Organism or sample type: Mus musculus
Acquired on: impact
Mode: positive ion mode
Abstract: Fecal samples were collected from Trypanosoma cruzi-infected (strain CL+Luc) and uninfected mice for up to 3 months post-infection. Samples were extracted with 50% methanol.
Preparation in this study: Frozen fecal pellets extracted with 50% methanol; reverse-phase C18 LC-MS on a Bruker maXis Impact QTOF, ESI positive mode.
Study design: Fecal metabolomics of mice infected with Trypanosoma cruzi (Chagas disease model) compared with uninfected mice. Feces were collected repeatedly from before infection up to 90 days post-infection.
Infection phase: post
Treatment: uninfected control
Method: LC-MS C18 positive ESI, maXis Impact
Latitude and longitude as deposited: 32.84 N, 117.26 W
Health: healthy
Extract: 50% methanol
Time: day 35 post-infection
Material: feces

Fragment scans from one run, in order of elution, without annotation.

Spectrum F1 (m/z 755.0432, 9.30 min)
# mass/charge,INTENSITY
99.086,33.13
117.096,100.00
157.109,27.20
157.126,38.57
175.138,75.39
186.128,37.30
233.179,44.14
331.213,26.34
389.254,54.64
447.295,74.07
505.338,61.82
563.378,45.21
621.420,48.46
679.460,43.65
737.502,33.23
751.485,30.42
751.822,30.42
752.154,31.54

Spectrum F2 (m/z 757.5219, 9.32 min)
# mass/charge,INTENSITY
99.086,4.64
115.081,3.00
117.096,9.14
157.109,4.01
157.128,3.81
175.138,8.50
186.129,5.79
233.179,5.38
313.202,2.86
331.212,3.11
389.254,8.71
447.296,9.63
505.337,8.65
563.377,8.03
621.419,6.10
679.463,6.38
737.503,5.52
757.521,100.00

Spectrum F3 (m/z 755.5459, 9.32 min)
# mass/charge,INTENSITY
99.086,38.11
115.081,29.52
117.096,100.00
133.091,26.39
157.126,44.97
175.137,91.02
186.129,38.21
233.179,50.54
313.202,21.70
331.213,25.66
389.255,77.34
447.295,82.76
505.337,83.69
563.381,64.50
621.420,64.01
622.423,20.41
679.463,52.98
737.506,38.53

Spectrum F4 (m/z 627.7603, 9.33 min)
# mass/charge,INTENSITY
99.086,30.30
115.081,29.76
117.095,68.65
157.126,41.72
175.138,58.40
233.178,44.97
313.203,35.74
333.153,30.40
389.254,100.00
391.199,30.30
447.297,98.54
468.288,29.76
505.339,59.86
563.373,50.73
621.424,45.29
624.749,63.18
625.076,69.19
625.416,49.90

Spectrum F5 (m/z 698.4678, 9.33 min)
# mass/charge,INTENSITY
87.050,6.81
117.097,13.26
133.090,5.87
157.127,5.34
175.138,9.81
233.179,5.67
389.255,10.91
447.295,12.81
484.295,5.44
505.339,12.60
563.375,9.23
621.419,9.80
679.459,8.05
695.971,5.47
696.221,10.33
696.471,10.74
696.724,6.50
698.462,100.00

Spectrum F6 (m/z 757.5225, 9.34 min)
# mass/charge,INTENSITY
99.086,3.69
117.096,10.82
157.109,3.74
157.127,3.92
175.137,6.65
186.128,4.30
233.179,4.39
313.202,3.42
331.214,3.38
389.253,8.20
447.295,10.14
505.336,9.32
563.377,8.89
621.420,7.65
622.421,3.05
679.461,6.55
737.501,5.69
757.521,100.00

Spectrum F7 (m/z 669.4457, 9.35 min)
# mass/charge,INTENSITY
87.050,7.46
99.085,7.87
117.096,14.57
133.090,7.90
157.127,5.86
175.138,11.16
233.178,9.16
389.253,15.67
393.211,8.74
447.293,16.57
498.309,7.15
505.336,13.84
556.354,6.06
563.376,11.87
621.417,11.85
625.375,5.70
666.421,6.09
669.445,100.00

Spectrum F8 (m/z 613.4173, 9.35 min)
# mass/charge,INTENSITY
99.087,24.85
103.044,24.95
117.097,64.31
175.138,59.03
313.201,44.04
331.214,35.99
389.254,56.35
446.272,38.77
447.295,100.00
463.253,24.45
475.290,26.64
504.315,36.38
505.337,43.73
563.377,57.08
590.733,25.34
610.397,41.46
611.388,52.78
611.890,45.92

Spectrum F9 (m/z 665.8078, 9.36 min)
# mass/charge,INTENSITY
87.050,15.31
99.086,14.31
115.079,13.77
117.096,38.33
133.091,27.27
157.127,14.45
175.138,39.65
233.178,14.88
389.251,26.93
393.216,21.35
447.295,31.45
505.338,37.06
563.380,20.01
621.417,25.05
625.380,14.90
663.433,92.82
663.769,100.00
664.103,72.02

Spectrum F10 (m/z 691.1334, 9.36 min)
# mass/charge,INTENSITY
87.050,74.22
103.044,39.43
115.080,50.24
117.096,100.00
133.092,50.10
175.139,86.23
233.179,50.78
389.253,56.35
447.292,44.56
505.339,36.47
621.419,51.37
668.773,80.13
669.113,71.92
669.446,62.94
669.777,41.70
688.115,48.41
688.448,73.97
688.779,58.40

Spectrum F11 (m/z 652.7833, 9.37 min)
# mass/charge,INTENSITY
99.086,26.12
115.080,24.68
117.096,100.00
133.090,34.96
157.125,26.03
175.137,41.26
313.201,26.32
349.183,32.86
389.251,44.58
447.292,70.95
448.299,22.84
505.334,49.32
563.373,44.14
581.349,25.46
621.413,36.40
639.397,29.05
649.425,38.62
649.764,42.26

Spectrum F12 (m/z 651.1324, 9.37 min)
# mass/charge,INTENSITY
117.096,67.14
133.091,29.93
157.127,24.83
175.138,36.57
233.178,23.75
349.187,27.47
389.251,47.73
447.291,59.18
505.335,65.28
563.375,35.86
621.415,41.50
639.390,26.98
648.435,28.59
648.692,36.18
648.758,78.47
648.943,29.17
649.091,100.00
649.432,74.41

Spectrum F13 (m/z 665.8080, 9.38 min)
# mass/charge,INTENSITY
115.080,9.47
117.096,21.67
175.137,13.92
233.179,10.10
389.253,18.97
393.211,11.80
447.295,22.47
469.293,8.71
505.339,17.02
563.376,11.98
621.419,13.98
625.374,8.83
639.761,9.24
640.096,7.26
662.735,10.71
663.433,97.90
663.768,100.00
664.102,66.75

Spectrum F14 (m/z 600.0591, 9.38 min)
# mass/charge,INTENSITY
115.080,3.32
117.097,11.80
175.139,6.10
313.204,5.30
331.211,6.28
361.187,3.07
371.244,4.10
389.255,10.72
419.231,4.25
424.259,4.08
447.296,12.56
448.300,3.32
477.270,3.96
505.334,6.73
511.320,3.70
535.320,3.16
563.377,6.48
600.059,100.00

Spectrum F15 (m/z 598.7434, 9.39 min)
# mass/charge,INTENSITY
115.080,23.22
117.096,51.32
157.126,27.83
175.136,33.57
233.179,26.86
313.205,37.35
331.210,29.22
371.241,27.56
389.252,61.67
447.293,100.00
448.297,29.93
477.273,23.22
482.300,25.73
505.335,58.06
535.307,34.55
563.376,53.03
593.360,32.74
595.390,52.73

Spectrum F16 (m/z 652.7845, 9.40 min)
# mass/charge,INTENSITY
87.050,33.08
99.086,36.65
117.096,87.30
133.091,39.70
157.126,31.25
175.136,63.43
349.185,31.59
389.251,79.74
407.227,33.64
447.293,88.72
505.336,76.32
563.376,78.32
581.351,43.14
621.418,59.67
639.395,43.82
649.089,33.30
649.424,100.00
649.762,72.95

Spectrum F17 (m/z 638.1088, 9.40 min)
# mass/charge,INTENSITY
87.051,39.97
115.081,43.65
117.097,95.26
133.091,40.99
175.138,69.63
233.179,44.26
313.204,42.09
389.253,96.58
421.242,38.67
447.294,100.00
479.285,37.52
505.337,67.29
563.377,57.52
621.422,60.89
634.753,48.46
635.090,43.51
635.412,50.39
635.664,77.83

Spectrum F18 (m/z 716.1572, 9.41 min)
# mass/charge,INTENSITY
87.050,33.06
89.066,56.40
99.085,43.24
115.081,57.37
117.095,100.00
133.090,61.18
144.083,29.91
157.128,44.73
175.136,77.20
177.116,38.06
233.180,41.82
419.264,27.00
447.289,35.60
709.470,31.86
712.454,29.76
712.799,45.17
713.138,69.87
713.478,53.03

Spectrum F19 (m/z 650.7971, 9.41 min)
# mass/charge,INTENSITY
117.095,19.57
133.091,11.53
175.137,21.40
349.188,10.11
389.250,22.03
447.291,30.35
505.336,18.65
506.345,8.55
563.372,19.19
581.355,10.98
621.417,15.38
639.388,10.68
647.726,9.38
648.065,9.95
648.440,16.94
648.696,13.75
648.756,100.00
649.092,95.02

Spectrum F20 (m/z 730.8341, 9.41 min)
# mass/charge,INTENSITY
87.050,34.94
89.067,28.88
99.085,43.55
115.081,34.16
117.096,100.00
133.091,58.84
157.127,40.45
175.137,82.96
177.116,31.91
233.178,32.64
389.249,33.03
447.291,38.94
505.333,30.79
727.138,81.45
727.472,88.28
727.810,49.68
728.142,28.69
728.492,58.89

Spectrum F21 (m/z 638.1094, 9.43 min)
# mass/charge,INTENSITY
117.096,80.86
157.109,31.40
175.137,78.27
233.176,30.93
305.159,30.13
331.212,32.89
363.203,29.49
389.254,87.11
447.295,100.00
479.288,31.05
505.338,79.49
563.378,58.64
595.364,38.60
621.421,35.55
634.750,68.26
635.084,45.80
635.416,53.42
635.660,29.37

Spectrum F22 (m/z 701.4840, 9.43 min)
# mass/charge,INTENSITY
87.050,9.88
89.065,8.83
99.086,10.82
115.081,9.41
117.096,29.30
133.091,18.24
157.127,9.72
175.137,23.73
177.116,10.78
233.179,12.65
389.254,8.90
505.333,11.72
698.130,16.39
698.453,100.00
698.798,11.06
698.955,63.48
699.456,32.47
699.962,11.12

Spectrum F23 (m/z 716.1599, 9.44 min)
# mass/charge,INTENSITY
87.050,51.27
99.086,43.70
115.081,49.54
117.096,100.00
133.091,51.61
157.128,56.98
175.137,91.46
177.116,43.51
389.255,36.62
447.295,41.70
505.331,35.74
549.353,34.33
563.372,40.16
621.419,41.97
712.465,51.27
712.802,60.50
713.136,71.97
713.468,42.50

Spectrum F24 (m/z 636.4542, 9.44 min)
# mass/charge,INTENSITY
99.086,8.51
117.097,32.06
175.137,19.49
233.179,11.65
313.200,10.85
371.245,11.20
389.253,23.23
390.255,8.59
421.240,10.97
447.294,27.69
483.308,9.75
505.336,24.69
563.373,18.80
595.370,12.08
621.415,16.21
634.084,89.36
634.416,100.00
634.751,57.52

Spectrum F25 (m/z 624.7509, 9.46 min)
# mass/charge,INTENSITY
117.096,10.60
133.092,4.33
175.137,7.94
186.129,5.17
313.203,6.48
319.177,4.56
331.213,4.07
371.245,4.41
389.252,10.84
403.251,4.84
432.276,3.91
447.295,11.11
505.337,10.89
563.376,7.45
609.382,5.07
621.422,7.43
622.032,6.29
624.751,100.00

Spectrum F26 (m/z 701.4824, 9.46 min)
# mass/charge,INTENSITY
87.050,17.20
99.086,16.74
115.082,19.48
117.096,37.70
133.090,24.68
157.126,17.58
175.137,40.60
177.118,13.83
233.180,20.26
447.297,20.13
505.336,22.34
563.380,13.21
698.128,29.52
698.454,100.00
698.799,14.45
698.956,59.18
699.456,33.37
699.959,14.66

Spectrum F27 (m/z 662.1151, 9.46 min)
# mass/charge,INTENSITY
99.086,42.77
115.080,35.81
117.096,100.00
133.090,37.08
157.127,46.95
175.138,87.92
233.179,63.10
389.254,63.69
447.295,78.65
505.338,64.68
563.374,56.64
621.425,49.79
639.427,60.85
639.764,46.95
640.092,36.20
658.762,80.62
659.100,92.98
659.442,74.65

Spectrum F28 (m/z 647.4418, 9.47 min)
# mass/charge,INTENSITY
99.086,31.40
103.045,35.47
117.097,73.68
157.128,34.35
175.138,71.53
233.179,36.06
313.202,37.62
331.215,40.89
371.245,30.81
389.253,74.27
447.295,100.00
505.337,71.09
563.380,58.84
621.423,50.05
624.748,46.07
625.086,75.83
625.419,52.05
644.427,44.78

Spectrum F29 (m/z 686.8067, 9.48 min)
# mass/charge,INTENSITY
89.065,33.84
99.086,63.82
115.080,50.78
117.096,100.00
133.091,47.46
157.127,37.38
175.138,85.50
177.117,49.58
389.254,47.14
447.293,49.98
505.332,54.20
563.378,43.60
651.431,37.06
683.446,77.15
683.788,91.11
684.124,48.68
684.960,78.27
685.214,80.81

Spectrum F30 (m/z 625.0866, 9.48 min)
# mass/charge,INTENSITY
117.096,9.26
133.091,4.59
175.137,6.98
313.203,4.96
331.211,4.92
377.219,4.62
380.247,4.50
389.252,8.83
403.250,4.55
447.295,11.60
505.335,8.44
519.338,4.34
551.338,4.28
563.378,6.12
609.382,5.59
621.418,7.89
622.030,6.35
625.084,100.00

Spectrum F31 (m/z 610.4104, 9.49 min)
# mass/charge,INTENSITY
99.085,4.11
117.095,7.78
175.137,6.52
313.202,5.52
331.214,3.55
333.191,4.01
371.239,4.05
389.254,10.73
391.232,4.71
447.293,9.62
448.302,3.74
449.273,4.27
468.299,5.29
497.323,3.48
505.336,9.14
563.376,6.34
565.355,4.41
610.409,100.00

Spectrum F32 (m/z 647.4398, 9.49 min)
# mass/charge,INTENSITY
99.085,36.84
117.097,95.51
133.090,35.69
157.127,45.73
175.136,50.83
233.178,63.23
313.200,34.77
389.254,100.00
447.297,63.96
505.338,66.70
563.375,47.49
621.418,46.75
624.753,46.75
625.085,59.62
625.415,43.95
644.091,60.45
644.425,81.74
644.764,35.50

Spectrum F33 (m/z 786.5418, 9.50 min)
# mass/charge,INTENSITY
117.096,6.99
157.108,3.47
157.126,2.82
175.137,5.24
186.129,4.97
233.179,3.03
331.212,2.73
389.254,6.68
447.296,8.70
448.298,2.57
505.335,8.67
563.379,6.68
621.421,6.02
622.420,2.69
679.462,5.57
680.464,2.62
737.502,5.04
786.542,100.00

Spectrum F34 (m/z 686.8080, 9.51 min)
# mass/charge,INTENSITY
99.086,30.57
115.080,31.52
117.096,100.00
133.090,53.61
157.126,32.59
175.137,77.73
177.118,26.39
389.250,54.00
447.295,54.39
505.337,40.97
563.377,46.29
621.415,44.53
679.462,31.62
683.119,39.31
683.447,88.18
683.787,52.83
684.961,45.87
685.212,60.30

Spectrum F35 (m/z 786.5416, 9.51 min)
# mass/charge,INTENSITY
99.086,2.29
117.096,6.74
157.108,3.16
157.128,3.24
175.138,5.07
186.129,5.06
233.178,3.10
331.211,2.21
389.253,6.52
447.295,7.59
505.337,7.62
563.379,6.45
564.383,2.22
621.420,5.75
622.422,2.31
679.464,5.26
737.504,4.90
786.542,100.00

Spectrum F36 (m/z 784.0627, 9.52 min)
# mass/charge,INTENSITY
115.081,14.92
117.096,46.00
157.109,17.58
175.138,36.89
186.129,19.40
233.178,24.61
389.253,30.79
447.295,50.15
505.336,40.99
563.378,39.77
621.420,36.55
679.462,30.25
737.501,26.27
780.849,83.54
781.185,100.00
781.519,77.93
781.854,37.72
782.186,16.37

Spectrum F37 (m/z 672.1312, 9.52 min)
# mass/charge,INTENSITY
89.065,39.09
99.086,42.58
115.080,52.69
117.097,95.12
133.091,68.26
157.127,52.00
175.137,81.59
177.118,38.38
233.178,45.12
389.249,46.04
447.292,74.46
505.335,76.07
563.373,75.49
621.420,48.83
668.772,58.06
669.111,68.90
669.443,100.00
669.932,54.74

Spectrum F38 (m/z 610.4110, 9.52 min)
# mass/charge,INTENSITY
117.095,8.57
175.138,5.35
186.128,4.47
233.178,3.74
313.203,5.12
331.211,4.76
333.189,3.47
389.255,13.06
391.235,3.96
410.262,4.09
439.282,4.69
447.292,10.38
449.274,3.59
468.300,4.17
505.339,9.48
563.373,7.31
565.361,3.26
610.412,100.00

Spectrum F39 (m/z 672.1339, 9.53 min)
# mass/charge,INTENSITY
99.086,36.30
115.081,39.26
117.096,100.00
133.091,49.66
157.128,34.52
175.136,69.48
233.180,43.12
349.187,37.11
389.253,61.96
447.294,59.47
505.337,66.80
563.372,55.03
621.417,34.81
639.399,41.60
668.435,31.52
668.776,68.55
669.112,57.32
669.440,61.47

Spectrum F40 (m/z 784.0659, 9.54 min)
# mass/charge,INTENSITY
117.096,51.95
157.127,23.94
175.137,52.49
186.129,28.08
233.179,30.05
331.213,19.51
389.254,45.34
447.295,53.12
505.337,40.58
563.378,53.91
621.421,42.31
679.459,43.92
737.500,24.94
780.850,90.19
781.184,100.00
781.519,92.24
781.853,37.40
782.183,19.17

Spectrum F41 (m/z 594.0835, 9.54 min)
# mass/charge,INTENSITY
99.086,41.65
117.096,77.34
157.126,46.90
175.138,69.14
313.204,51.37
331.212,39.62
389.253,90.82
405.247,48.24
446.288,44.21
447.292,86.38
463.290,40.58
505.337,100.00
506.340,38.55
563.379,73.44
579.377,47.85
591.381,63.33
591.634,45.02
591.890,75.05

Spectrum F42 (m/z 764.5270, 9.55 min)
# mass/charge,INTENSITY
117.096,19.49
157.128,10.43
175.138,15.86
389.253,12.28
409.269,16.02
438.292,16.77
447.295,16.33
467.311,16.42
496.333,16.21
496.834,10.00
505.338,11.92
525.355,12.27
563.375,12.06
621.420,11.59
679.461,13.49
737.502,15.41
761.502,11.18
764.530,100.00

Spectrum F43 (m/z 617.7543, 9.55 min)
# mass/charge,INTENSITY
115.080,30.81
117.097,81.74
157.127,30.52
175.136,35.91
186.130,31.32
233.177,29.59
313.200,30.62
389.254,77.34
419.229,42.04
447.294,100.00
453.283,31.42
505.337,75.63
563.377,42.85
593.349,41.02
595.401,33.28
595.731,31.42
615.070,34.50
615.673,28.88

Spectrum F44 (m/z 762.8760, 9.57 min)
# mass/charge,INTENSITY
117.096,88.53
157.126,39.84
175.138,66.02
233.180,43.82
389.254,49.02
409.269,50.63
438.290,54.30
447.295,64.16
467.309,59.42
496.332,56.98
505.336,65.67
525.353,43.68
563.377,52.34
621.417,52.59
679.460,53.17
737.501,69.68
760.831,82.47
761.164,100.00

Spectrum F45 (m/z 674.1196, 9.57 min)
# mass/charge,INTENSITY
117.096,16.26
133.091,9.18
157.128,6.74
175.137,9.87
186.128,6.51
233.178,8.55
313.202,9.01
331.209,7.56
349.183,8.09
389.247,17.36
447.292,18.24
448.298,6.71
476.299,7.65
505.333,19.36
506.337,6.94
563.375,16.23
621.417,15.30
674.118,100.00

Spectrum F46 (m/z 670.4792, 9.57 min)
# mass/charge,INTENSITY
117.096,28.76
133.090,11.81
175.137,20.75
313.200,11.84
349.186,10.94
371.244,9.46
389.250,22.46
418.254,10.79
447.291,29.30
476.300,10.09
505.332,22.69
563.374,23.14
621.417,19.97
639.392,11.52
667.411,12.15
668.105,100.00
668.440,99.80
668.773,70.95

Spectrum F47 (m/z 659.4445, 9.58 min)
# mass/charge,INTENSITY
99.086,5.16
117.096,11.49
133.091,5.57
157.128,5.18
175.138,9.46
186.128,5.64
233.179,6.70
389.253,10.84
447.294,12.87
454.285,5.45
483.303,5.61
505.336,10.31
512.328,5.43
563.379,7.06
595.369,4.92
621.417,9.13
653.409,5.31
659.443,100.00

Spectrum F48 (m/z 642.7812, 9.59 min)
# mass/charge,INTENSITY
99.086,29.08
115.080,30.79
117.096,100.00
133.092,45.07
157.127,52.78
175.137,37.11
233.179,37.57
313.202,33.28
389.255,60.55
447.294,82.37
505.335,49.78
563.377,43.80
609.385,31.69
621.419,47.66
639.421,87.84
639.668,37.52
639.758,51.12
640.417,39.11

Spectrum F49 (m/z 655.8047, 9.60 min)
# mass/charge,INTENSITY
99.086,13.46
117.096,32.59
133.092,12.84
157.127,15.43
175.138,27.66
233.178,17.63
313.202,16.47
363.202,13.26
389.255,35.21
447.296,44.58
454.284,14.75
505.336,31.54
563.378,28.30
595.367,17.07
621.420,22.79
653.425,100.00
653.765,94.97
654.099,66.41

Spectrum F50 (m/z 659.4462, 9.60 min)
# mass/charge,INTENSITY
117.096,15.06
133.090,7.42
175.138,12.80
186.129,6.01
233.180,6.53
313.201,6.50
371.245,6.59
389.255,16.18
396.246,5.97
425.266,5.94
447.295,17.19
454.285,7.59
505.336,15.91
563.378,9.57
595.368,6.23
621.418,9.20
653.414,6.52
659.443,100.00

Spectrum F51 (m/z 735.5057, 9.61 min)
# mass/charge,INTENSITY
99.085,30.57
115.080,35.82
117.096,77.15
133.091,60.11
144.082,27.56
157.127,41.04
175.137,72.66
177.118,27.34
233.178,25.34
447.296,30.00
505.333,26.51
621.417,22.77
679.463,23.24
731.813,78.42
732.149,100.00
732.486,93.70
732.756,25.44
732.821,43.24

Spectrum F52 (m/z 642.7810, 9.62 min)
# mass/charge,INTENSITY
87.050,33.94
117.096,95.65
133.091,46.61
157.127,39.84
175.138,63.48
186.129,34.33
313.202,40.43
377.218,42.55
389.254,68.26
432.271,37.79
447.295,100.00
505.336,84.38
551.344,36.69
563.376,67.63
609.385,34.01
621.421,49.29
639.422,79.74
639.759,48.75

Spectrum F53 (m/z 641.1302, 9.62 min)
# mass/charge,INTENSITY
117.096,53.52
157.127,26.83
175.138,49.71
389.255,56.88
432.273,24.58
435.260,27.78
447.297,60.89
461.293,23.05
493.299,23.41
505.336,49.68
551.340,24.00
563.380,39.04
621.421,36.08
638.754,100.00
638.918,37.43
639.087,74.90
639.163,42.36
639.424,89.94

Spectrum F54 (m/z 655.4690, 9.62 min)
# mass/charge,INTENSITY
117.097,17.57
133.091,9.44
175.138,11.04
233.179,7.67
313.201,7.56
331.212,7.78
363.202,10.15
389.253,15.87
421.244,8.11
425.264,7.58
447.296,19.95
505.336,16.92
563.377,14.95
621.422,12.61
629.761,8.07
630.091,7.63
653.430,93.70
653.766,100.00

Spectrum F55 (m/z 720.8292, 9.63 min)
# mass/charge,INTENSITY
99.086,35.50
115.080,34.99
117.096,100.00
133.091,48.39
157.126,35.08
175.138,79.39
177.118,37.28
233.181,45.70
389.250,31.32
447.289,35.38
505.333,42.07
563.373,29.59
621.417,29.54
717.136,50.05
717.472,77.59
717.811,75.34
718.140,38.89
718.483,27.49

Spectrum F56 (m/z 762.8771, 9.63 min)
# mass/charge,INTENSITY
117.096,65.33
175.138,45.43
186.129,32.28
233.179,37.55
389.253,35.57
409.271,40.26
438.292,48.66
447.296,61.23
467.313,41.36
496.331,34.74
505.339,55.76
525.354,39.65
563.377,40.33
621.419,42.77
679.461,41.46
737.501,65.62
760.831,67.63
761.167,100.00

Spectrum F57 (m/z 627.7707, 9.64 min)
# mass/charge,INTENSITY
87.050,39.94
89.066,43.24
117.096,88.13
175.137,60.69
313.200,47.53
389.251,85.01
439.281,38.04
447.294,100.00
449.277,38.48
468.303,39.67
505.336,79.64
563.377,74.95
565.359,37.33
621.416,58.54
623.398,46.39
624.412,55.62
624.748,54.35
625.085,39.94

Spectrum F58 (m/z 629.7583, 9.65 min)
# mass/charge,INTENSITY
117.096,7.13
175.138,5.06
389.252,7.54
391.233,4.14
410.258,3.54
439.278,5.24
447.294,10.25
468.301,3.58
497.322,3.66
505.337,7.30
563.375,6.53
565.358,3.72
621.419,6.33
623.401,4.64
626.930,3.75
627.908,6.53
628.159,7.13
629.757,100.00

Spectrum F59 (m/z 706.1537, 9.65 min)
# mass/charge,INTENSITY
99.086,45.58
115.080,37.06
117.096,100.00
133.091,55.96
157.128,49.12
175.137,83.15
177.117,31.52
233.178,33.94
419.263,30.18
447.295,27.17
477.305,31.35
505.335,38.89
563.375,30.00
702.465,38.48
702.799,90.19
703.132,93.70
703.472,71.24
703.805,30.05

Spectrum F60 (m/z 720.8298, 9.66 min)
# mass/charge,INTENSITY
99.085,25.00
115.079,27.49
117.095,82.57
133.091,38.75
157.127,26.78
175.137,72.12
233.179,35.94
389.254,34.30
437.239,23.62
447.292,38.84
505.336,32.98
563.378,39.97
621.419,35.74
717.139,58.98
717.475,100.00
717.804,71.68
718.144,30.35
718.473,25.05

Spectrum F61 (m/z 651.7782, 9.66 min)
# mass/charge,INTENSITY
87.050,31.98
115.080,40.04
117.096,89.65
157.127,33.59
175.137,60.11
233.178,34.99
313.204,33.59
331.214,38.06
389.253,57.91
447.293,98.10
505.338,61.23
563.379,53.32
621.417,48.22
629.424,75.73
629.756,100.00
630.091,46.75
649.427,39.23
650.171,34.47

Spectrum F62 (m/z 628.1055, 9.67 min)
# mass/charge,INTENSITY
117.096,81.88
157.126,34.42
175.138,56.59
331.213,38.04
381.238,32.10
389.253,90.48
391.232,36.89
439.282,38.23
447.294,100.00
449.277,43.63
505.337,76.07
563.379,71.09
565.358,36.45
621.419,53.91
623.402,49.93
624.412,34.69
624.748,57.86
625.083,44.17

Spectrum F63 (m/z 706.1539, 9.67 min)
# mass/charge,INTENSITY
99.086,28.76
115.080,34.89
117.096,100.00
133.091,48.58
157.127,42.94
175.137,70.02
233.178,36.40
389.252,42.02
393.215,26.83
447.293,35.60
505.332,31.96
563.378,49.37
621.422,37.65
679.466,41.36
702.463,41.53
702.795,92.77
703.132,67.63
703.465,38.60

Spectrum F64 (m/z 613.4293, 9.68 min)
# mass/charge,INTENSITY
117.096,84.96
133.091,30.52
157.128,36.79
175.139,50.98
313.201,27.56
347.208,32.64
389.253,93.60
405.244,33.96
417.263,28.12
446.287,32.40
447.296,100.00
463.288,40.41
475.311,27.69
505.335,80.13
521.333,33.76
563.378,72.90
579.374,34.08
611.389,40.99

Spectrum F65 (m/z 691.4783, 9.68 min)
# mass/charge,INTENSITY
89.065,26.81
115.080,44.87
117.096,95.51
133.091,47.80
157.127,44.56
175.137,86.47
233.177,33.35
389.255,38.87
447.293,40.60
505.332,55.81
563.372,30.27
621.420,30.15
651.429,27.71
679.465,29.03
688.126,100.00
688.458,82.52
688.793,44.78
689.443,34.50

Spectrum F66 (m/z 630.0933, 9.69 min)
# mass/charge,INTENSITY
117.096,12.97
175.137,6.09
313.204,7.24
380.250,7.38
381.240,6.98
389.252,17.05
391.233,6.49
409.271,6.40
410.262,7.32
447.296,20.15
468.302,7.10
505.337,12.08
563.378,12.22
621.420,9.29
623.399,6.57
628.163,6.66
628.410,6.16
630.091,100.00

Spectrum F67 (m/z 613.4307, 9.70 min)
# mass/charge,INTENSITY
115.080,24.05
117.097,56.20
175.138,44.34
313.204,24.18
331.212,30.69
347.206,35.13
371.243,26.76
389.253,80.03
405.248,43.82
409.273,32.79
446.284,26.81
447.294,100.00
463.294,31.86
505.336,60.60
521.331,32.79
563.380,46.48
579.372,35.91
611.393,27.27

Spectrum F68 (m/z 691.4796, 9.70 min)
# mass/charge,INTENSITY
99.085,35.08
115.081,33.08
117.096,100.00
133.091,38.48
157.128,49.15
175.137,80.13
233.178,46.78
389.251,57.13
419.265,30.20
447.293,67.43
505.335,52.59
563.376,47.41
621.418,46.29
679.466,38.26
687.791,57.67
688.122,75.15
688.458,95.90
688.788,30.54

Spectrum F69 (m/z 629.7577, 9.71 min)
# mass/charge,INTENSITY
117.097,7.25
175.137,5.71
233.179,4.78
313.202,3.86
389.255,9.19
410.261,5.81
438.285,4.28
439.277,4.27
447.296,13.60
468.300,5.31
497.322,4.59
505.336,9.24
563.379,8.26
621.421,7.80
623.400,5.96
626.677,5.76
626.926,5.51
629.758,100.00

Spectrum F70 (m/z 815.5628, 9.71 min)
# mass/charge,INTENSITY
117.097,6.86
157.109,3.36
157.126,3.29
175.138,4.91
186.129,4.30
233.179,3.24
389.253,7.15
447.296,9.22
505.337,8.86
563.378,8.00
621.420,7.98
679.462,6.91
737.503,6.10
795.544,3.56
812.895,7.62
813.229,10.58
813.562,8.01
815.564,100.00

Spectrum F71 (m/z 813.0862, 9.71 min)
# mass/charge,INTENSITY
99.086,39.50
115.081,31.35
117.097,100.00
157.110,38.40
157.127,50.05
175.138,89.36
186.129,46.04
233.179,57.23
389.254,65.33
447.295,88.62
505.336,80.57
563.379,91.31
621.420,77.34
679.463,68.41
680.464,30.49
737.503,54.49
795.545,38.43
809.866,42.85

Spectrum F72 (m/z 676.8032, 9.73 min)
# mass/charge,INTENSITY
99.086,42.54
117.096,85.81
133.091,51.04
157.126,44.59
175.137,84.60
233.178,36.42
389.252,46.32
447.295,47.75
505.338,53.16
563.378,43.66
621.418,49.96
673.448,63.93
673.785,75.95
673.954,64.06
674.112,40.22
674.207,98.70
674.453,100.00
674.707,43.75

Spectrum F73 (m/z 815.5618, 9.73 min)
# mass/charge,INTENSITY
117.096,6.27
157.109,3.75
157.126,3.57
175.137,5.94
186.128,4.14
389.253,6.76
447.295,8.03
505.336,8.39
563.377,8.40
621.419,6.97
679.459,6.76
737.501,5.26
795.543,3.97
812.893,9.25
813.227,12.87
813.561,8.73
813.898,3.62
815.562,100.00

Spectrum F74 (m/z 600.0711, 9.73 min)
# mass/charge,INTENSITY
117.096,5.62
175.138,4.32
313.201,3.02
331.211,2.58
371.241,2.54
389.256,6.48
395.254,3.16
419.262,4.60
424.274,4.70
447.293,8.38
453.294,2.51
477.304,3.79
482.314,2.61
505.336,5.61
535.345,3.22
563.378,3.98
593.389,3.63
600.070,100.00
